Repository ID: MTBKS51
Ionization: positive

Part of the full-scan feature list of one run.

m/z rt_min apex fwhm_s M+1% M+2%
1786.320 2.22 1.5e2 3 127 93
667.153 2.23 3.1e3 4 27 21
294.098 2.23 2.9e3 5 16 8
132.040 2.23 2.0e3 4 - -
374.055 2.23 9.3e2 5 16 14
1040.206 2.23 7.4e2 4 41 35
960.248 2.23 3.5e2 4 45 37
132.328 2.23 3.0e2 4 - -
134.046 2.23 2.9e2 5 8 -
1094.125 2.25 2.7e2 5 45 54
691.110 2.27 1.6e2 7 35 21
316.002 2.27 1.5e2 5 - -
1018.184 2.28 1.6e2 2 - -
427.976 2.29 1.7e2 5 - -
348.019 2.29 1.5e2 5 - -
347.011 2.30 2.3e2 6 - -
538.126 2.31 7.5e2 3 29 17
386.129 2.36 1.9e2 4 20 -
224.079 2.37 1.8e2 4 - -
146.062 2.37 1.7e2 3 - -
209.043 2.41 4.4e2 4 - -
180.065 2.41 2.8e2 3 - -
227.076 2.41 2.3e2 3 - -
210.072 2.43 7.3e2 2 - -
164.070 2.43 3.1e2 3 - -
192.065 2.43 1.9e2 3 - -
514.161 2.44 1.4e2 4 - -
158.962 2.50 1.7e2 13 - -
463.963 2.52 1.5e2 4 22 -
328.088 2.53 6.6e2 4 16 -
432.005 2.53 1.7e2 5 - -
310.074 2.54 9.8e2 3 20 -
522.112 2.54 5.6e2 3 19 17
166.035 2.54 5.4e2 3 7 12
118.031 2.54 4.8e2 3 - -
148.025 2.54 3.5e2 4 10 10
735.127 2.54 3.2e2 3 34 -
432.001 2.54 2.0e2 4 - -
602.069 2.54 1.3e2 2 - -
381.000 2.55 2.8e2 4 27 16
461.966 2.56 2.8e2 5 - -
166.083 2.57 5.4e2 2 15 -
120.079 2.57 4.7e2 2 - -
369.997 2.65 2.6e2 3 - -
384.114 2.65 2.2e2 3 - -
155.032 2.65 2.1e2 3 - -
371.005 2.65 1.8e2 3 - -
686.079 2.65 1.3e2 3 - -
125.022 2.74 2.9e2 3 9 -
793.114 2.82 1.7e2 3 - -
400.143 2.83 1.3e3 3 22 15
238.090 2.83 1.2e3 3 15 14
188.109 2.83 4.7e2 4 14 6
879.246 2.83 2.2e2 2 - -
453.057 2.83 2.2e2 3 34 -
367.123 2.83 1.9e2 3 20 -
170.100 2.83 1.5e2 3 - -
1012.109 2.83 1.4e2 3 89 -
534.020 2.84 3.4e2 3 19 -
192.141 2.90 4.5e2 3 - -
146.063 2.92 3.0e2 3 8 7
361.025 2.92 1.8e2 2 - -
113.964 3.01 1.4e2 30 - -
158.962 3.05 1.7e2 47 14 -
180.051 3.09 2.9e2 3 - -
342.101 3.09 2.8e2 4 - -
395.016 3.09 2.1e2 3 - -
446.021 3.09 1.9e2 3 17 -
324.095 3.09 1.7e2 5 - -
475.980 3.09 1.6e2 3 26 45
162.042 3.09 1.4e2 3 - -
191.033 3.22 3.1e2 2 - -
205.095 3.23 1.7e2 4 - -
594.203 3.23 1.3e2 13 - -
188.070 3.24 3.6e2 3 - -
205.099 3.24 1.8e2 3 - -
270.097 3.31 1.5e2 12 - -
432.149 3.32 1.8e2 15 19 -
467.074 3.33 3.2e2 3 - -
1041.156 3.33 3.5e2 3 63 -
548.038 3.33 3.4e2 4 - -
1040.148 3.33 3.0e2 2 - -
414.152 3.34 3.6e3 3 - -
907.280 3.34 3.3e3 2 43 30
415.166 3.34 1.1e3 3 - -
987.232 3.34 9.1e2 2 39 43
253.112 3.34 7.2e2 3 - -
416.162 3.34 6.9e2 3 - -
381.138 3.34 6.7e2 2 23 -
254.107 3.34 5.9e2 3 - -
184.115 3.34 4.5e2 3 - -
185.123 3.34 2.1e2 3 - -
138.128 3.34 1.3e2 3 - -
925.260 3.34 1.3e2 3 33 -
862.226 3.35 1.5e3 2 41 28
494.118 3.35 4.4e2 3 21 19
203.129 3.35 2.4e2 3 - -
942.186 3.35 1.6e2 2 50 -
207.056 3.36 9.0e2 3 - -
369.110 3.36 6.5e2 3 23 -
